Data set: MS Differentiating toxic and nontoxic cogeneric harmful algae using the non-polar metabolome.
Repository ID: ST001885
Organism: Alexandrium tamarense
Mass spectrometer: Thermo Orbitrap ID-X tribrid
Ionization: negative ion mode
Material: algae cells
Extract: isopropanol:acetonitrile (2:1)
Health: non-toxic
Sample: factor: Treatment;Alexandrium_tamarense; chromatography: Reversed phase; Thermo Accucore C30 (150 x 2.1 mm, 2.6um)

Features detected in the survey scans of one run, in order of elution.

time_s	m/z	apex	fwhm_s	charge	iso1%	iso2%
144	716.478	2.0e5	4	1	60	-
144	759.451	1.8e5	3	-	-	-
144	929.559	1.7e5	6	-	-	-
144	444.333	1.6e5	2	-	-	-
144	497.349	1.5e5	6	-	-	-
144	156.066	1.4e5	8	-	-	-
144	927.537	1.4e5	4	-	-	-
144	1850.524	1.4e5	4	-	-	-
144	788.480	1.4e5	7	-	-	-
144	701.429	1.2e5	6	-	-	-
144	495.406	1.1e5	7	-	-	-
144	1053.521	1.1e5	8	-	-	-
144	865.433	1.0e5	8	-	-	-
145	869.575	5.3e5	4	1	59	-
145	784.427	4.8e5	4	-	-	-
145	869.473	3.8e5	5	1	55	-
145	285.244	3.8e5	4	-	-	-
145	687.337	2.6e5	2	-	-	-
145	870.559	2.4e5	5	1	58	38
145	683.419	2.4e5	4	-	-	-
145	599.380	1.6e5	6	-	-	-
145	927.493	1.5e5	5	-	-	-
145	644.393	1.5e5	2	-	-	-
145	868.506	1.3e5	6	-	-	-
145	836.455	1.2e5	3	-	-	-
145	702.462	1.2e5	5	-	-	-
145	911.549	1.1e5	8	-	-	-
145	461.328	1.1e5	3	-	-	-
145	523.438	1.1e5	4	-	-	-
146	595.361	6.5e5	3	-	-	-
146	707.420	6.2e5	4	-	-	-
146	685.435	5.8e5	5	1	54	-
146	812.515	5.4e5	3	1	53	-
146	785.426	5.1e5	3	1	70	-
146	481.333	5.0e5	3	1	31	-
146	430.195	4.5e5	5	1	46	-
146	473.307	4.1e5	4	1	42	-
146	173.436	3.9e5	2	-	-	-
146	748.485	3.9e5	3	-	-	-
146	781.428	3.5e5	4	1	35	55
146	698.467	3.0e5	2	1	52	-
146	449.328	2.8e5	4	-	-	-
146	433.332	2.6e5	3	-	-	-
146	397.369	2.6e5	3	-	-	-
146	499.365	2.3e5	4	-	-	-
146	293.176	2.3e5	6	-	-	-
146	851.564	2.3e5	4	-	-	-
146	882.575	2.3e5	5	-	-	-
146	735.520	2.2e5	3	-	-	-
146	325.275	2.2e5	4	-	-	-
146	279.233	2.1e5	4	-	-	-
146	833.506	2.0e5	6	-	-	-
146	455.411	2.0e5	5	-	-	-
146	728.450	1.9e5	4	-	-	-
146	780.466	1.9e5	6	-	-	-
146	805.488	1.8e5	4	1	48	-
146	885.570	1.7e5	5	-	-	-
146	861.500	1.6e5	6	-	-	-
146	624.344	1.6e5	3	-	-	-
146	967.567	1.5e5	6	-	-	-
146	689.400	1.4e5	3	-	-	-
146	949.556	1.3e5	4	-	-	-
146	803.474	1.3e5	7	-	-	-
146	870.523	1.1e5	8	-	-	-
146	876.523	1.1e5	3	-	-	-
146	904.564	1.0e5	2	-	-	-
146	834.514	5.1e5	3	1	58	28
146	899.585	4.7e5	4	1	63	-
146	590.369	4.6e5	3	-	-	-
146	883.590	4.5e5	4	1	41	-
146	874.517	4.1e5	3	-	-	-
146	552.392	3.9e5	3	-	-	-
146	883.554	3.2e5	3	1	38	-
146	867.559	3.1e5	5	1	42	-
146	473.293	2.9e5	3	-	-	-
146	892.580	2.4e5	11	1	59	-
146	509.422	2.3e5	6	1	45	-
146	912.531	1.8e5	3	1	83	-
146	435.279	1.7e5	5	-	-	-
146	767.440	1.5e5	5	-	-	-
146	479.411	1.4e5	7	-	-	-
146	782.542	1.4e5	2	-	-	-
146	903.514	1.3e5	4	-	-	-
146	393.240	1.2e5	3	-	-	-
146	925.565	1.2e5	6	-	-	-
146	537.454	1.1e5	6	-	-	-
147	159.975	6.5e5	11	-	-	-
147	692.552	4.4e5	3	-	-	-
147	1017.543	4.3e5	3	-	-	-
147	863.436	3.3e5	6	1	59	-
147	1297.623	2.6e5	3	-	-	-
147	542.363	2.1e5	2	-	-	-
147	391.262	2.0e5	3	-	-	-
147	755.404	1.9e5	4	1	60	-
147	655.159	1.8e5	3	-	-	-
147	756.480	1.7e5	5	1	69	-
147	473.328	1.7e5	3	-	-	-
147	681.389	1.5e5	3	-	-	-
147	641.427	1.4e5	2	-	-	-
147	863.517	1.3e5	4	-	-	-
